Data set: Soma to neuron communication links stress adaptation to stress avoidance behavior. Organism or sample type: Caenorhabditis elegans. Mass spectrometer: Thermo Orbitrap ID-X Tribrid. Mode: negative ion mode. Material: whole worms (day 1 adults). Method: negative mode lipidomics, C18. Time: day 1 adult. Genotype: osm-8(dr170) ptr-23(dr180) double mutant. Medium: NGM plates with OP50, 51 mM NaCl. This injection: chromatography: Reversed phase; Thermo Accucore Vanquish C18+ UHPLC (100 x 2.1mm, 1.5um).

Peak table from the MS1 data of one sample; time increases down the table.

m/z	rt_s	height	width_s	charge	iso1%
656.584	946	2.4e5	6	1	48
477.392	946	1.5e5	8	-	-
819.659	946	1.3e5	6	-	-
791.555	946	1.2e5	6	-	-
776.559	946	1.2e5	6	-	-
258.106	946	7.0e4	29	-	-
383.316	946	5.4e4	33	-	-
718.539	948	3.0e5	8	1	47
419.228	948	2.1e5	88	-	-
778.575	948	9.8e4	8	-	-
559.349	948	6.6e4	15	-	-
297.098	948	4.8e4	17	-	-
295.155	948	4.7e4	12	-	-
425.291	948	4.4e4	32	-	-
657.542	949	3.8e5	9	1	54
1490.117	949	2.7e5	6	1	80
717.563	949	1.8e5	8	-	-
630.523	949	1.5e5	8	-	-
1445.116	949	8.7e4	8	-	-
830.591	949	7.9e4	8	-	-
485.275	949	5.6e4	50	-	-
507.354	949	5.6e4	15	-	-
513.270	949	5.4e4	14	-	-
323.150	949	5.2e4	40	-	-
463.328	949	5.1e4	20	-	-
491.213	949	5.0e4	41	-	-
826.557	951	3.8e5	11	1	51
796.546	951	1.9e5	8	1	55
416.022	951	6.3e4	67	-	-
413.291	951	6.3e4	90	-	-
563.271	951	6.2e4	24	-	-
305.124	951	6.0e4	143	-	-
702.516	952	1.4e5	8	-	-
639.520	952	8.6e4	6	-	-
353.306	952	6.6e4	12	-	-
397.259	952	6.6e4	15	-	-
515.322	952	5.6e4	93	-	-
345.119	952	4.5e4	20	-	-
782.570	954	3.7e5	9	1	38
834.563	954	2.2e5	8	-	-
427.197	954	9.7e4	170	-	-
487.218	954	7.0e4	11	-	-
367.249	954	5.5e4	21	-	-
376.169	954	5.2e4	30	-	-
409.296	954	4.6e4	8	-	-
954.640	955	1.8e5	8	1	53
849.669	955	1.6e5	8	1	47
457.280	955	1.0e5	24	-	-
467.374	955	5.8e4	17	-	-
471.296	955	5.2e4	15	-	-
509.260	955	4.7e4	30	-	-
369.228	955	4.6e4	14	-	-
689.567	957	2.5e5	8	1	44
662.549	957	1.3e5	6	-	-
817.643	957	1.1e5	8	-	-
858.622	957	7.7e4	8	-	-
289.093	957	7.0e4	73	-	-
499.255	957	6.0e4	61	-	-
404.200	957	5.3e4	24	-	-
603.302	957	5.2e4	9	-	-
561.328	957	5.1e4	94	-	-
802.596	958	1.7e5	8	-	-
807.615	958	8.2e4	8	-	-
887.656	958	7.7e4	8	-	-
478.237	958	6.7e4	15	-	-
768.597	958	5.5e4	6	-	-
835.636	960	1.0e5	6	-	-
995.664	960	4.7e4	8	-	-
777.586	961	3.6e5	6	-	-
431.265	961	6.1e4	40	-	-
469.317	961	4.7e4	27	-	-
537.346	963	7.5e4	123	-	-
680.583	964	2.8e5	8	1	50
505.229	964	7.1e4	137	-	-
605.318	964	6.4e4	24	-	-
448.227	964	5.9e4	62	-	-
447.187	964	5.6e4	32	-	-
389.145	964	4.6e4	49	-	-
499.327	964	4.4e4	24	-	-
1068.901	966	1.7e5	6	-	-
679.542	966	1.5e5	12	-	-
561.291	966	9.7e4	33	-	-
551.271	966	7.9e4	32	-	-
680.510	966	7.6e4	12	-	-
545.260	966	6.8e4	36	-	-
559.276	966	6.3e4	17	-	-
435.260	966	6.1e4	38	-	-
274.101	966	5.6e4	37	-	-
254.221	966	4.7e4	56	-	-
507.281	966	4.4e4	32	-	-
944.612	967	3.7e5	6	1	73
830.627	967	3.0e5	11	1	62
930.688	967	2.9e5	6	-	-
898.622	967	2.2e5	6	-	-
958.682	967	1.7e5	6	-	-
625.523	967	1.5e5	6	-	-
703.564	967	1.4e5	6	-	-
789.625	967	1.4e5	6	-	-
814.595	967	1.1e5	8	1	64
713.594	967	1.0e5	6	-	-
413.254	967	8.3e4	97	-	-
799.566	967	7.7e4	11	-	-
272.122	967	6.7e4	289	-	-
481.229	967	6.2e4	58	-	-
437.239	967	5.6e4	32	-	-
531.244	967	5.3e4	72	-	-
577.323	967	5.3e4	27	-	-
473.202	967	5.3e4	93	-	-
427.343	967	5.2e4	111	-	-
557.297	967	4.9e4	18	-	-
922.653	969	1.7e5	8	1	63
585.329	969	1.5e5	9	-	-
507.244	969	8.4e4	27	-	-
864.643	969	7.3e4	9	-	-
399.166	969	7.0e4	68	-	-
813.645	970	3.2e5	8	1	52
639.520	970	3.1e5	8	1	38
796.547	970	2.7e5	8	1	52
727.552	970	2.4e5	8	-	-
537.489	970	2.3e5	6	-	-
943.670	970	1.8e5	11	1	61
856.642	970	9.7e4	8	-	-
339.181	970	8.4e4	49	-	-
397.223	970	6.7e4	46	-	-
474.286	970	6.4e4	117	-	-
453.234	970	5.2e4	24	-	-
395.316	970	4.9e4	20	-	-
836.577	972	1.3e5	8	-	-
290.133	972	5.7e4	72	-	-
423.384	972	5.5e4	59	-	-
654.495	972	5.5e4	11	-	-
376.205	972	4.6e4	18	-	-
261.171	972	4.5e4	33	-	-
704.510	973	3.8e5	8	1	47
782.570	973	2.4e5	8	-	-
763.551	973	1.6e5	6	-	-
677.491	973	1.4e5	8	-	-
687.520	973	1.1e5	6	-	-
337.236	973	6.0e4	24	-	-
627.476	973	5.3e4	8	-	-
852.572	975	1.9e5	11	1	53
898.653	975	1.3e5	11	1	65
811.594	975	1.2e5	6	-	-
822.563	975	1.0e5	15	-	-
521.493	975	5.8e4	8	-	-
316.148	976	5.3e4	78	-	-
463.328	976	5.2e4	33	-	-
258.106	976	4.6e4	17	-	-
816.655	978	2.3e5	6	1	46
766.575	978	1.9e5	9	1	71
756.591	978	1.1e5	6	-	-
768.591	978	1.1e5	6	-	-
882.658	978	8.4e4	11	-	-
975.698	979	1.7e5	8	1	43
346.159	979	7.1e4	91	-	-
367.285	979	7.0e4	82	-	-
465.234	979	6.8e4	108	-	-
591.338	979	6.1e4	78	-	-
507.354	979	4.9e4	18	-	-
340.293	979	4.8e4	20	-	-
409.332	979	4.7e4	12	-	-
545.333	979	4.4e4	24	-	-
842.626	981	4.1e5	6	1	52
704.556	981	3.6e5	17	1	24
1486.158	981	3.0e5	6	1	99
491.408	981	2.9e5	8	-	-
645.558	981	1.3e5	5	-	-
353.197	981	9.1e4	151	-	-
678.539	981	6.2e4	11	-	-
455.265	981	5.1e4	20	-	-
474.242	981	4.8e4	17	-	-
589.286	981	4.5e4	8	-	-
808.585	982	2.5e5	8	1	61
695.582	982	1.6e5	8	-	-
292.192	982	7.7e4	88	-	-
427.270	982	5.9e4	38	-	-
906.581	982	5.8e4	12	-	-
358.195	982	5.6e4	23	-	-
476.258	982	5.1e4	8	-	-
397.296	982	4.9e4	11	-	-
1460.143	984	3.0e5	6	-	-
759.601	984	1.9e5	8	1	53
393.176	984	5.0e4	29	-	-
469.244	984	4.6e4	21	-	-
309.280	984	4.5e4	15	-	-
700.609	986	2.1e5	6	-	-
942.640	986	1.4e5	8	1	42
585.510	987	2.5e5	6	-	-
845.674	987	1.8e5	6	1	39
981.711	987	1.4e5	6	-	-
727.609	989	3.7e5	6	1	53
689.536	989	1.7e5	9	-	-
828.656	990	3.4e5	8	-	-
694.598	990	6.5e4	9	-	-
360.174	990	4.4e4	6	-	-
641.547	992	2.1e5	8	-	-
349.186	992	7.0e4	72	-	-
459.296	992	5.6e4	9	-	-
750.586	993	2.2e5	8	-	-
702.543	993	2.2e5	9	-	-
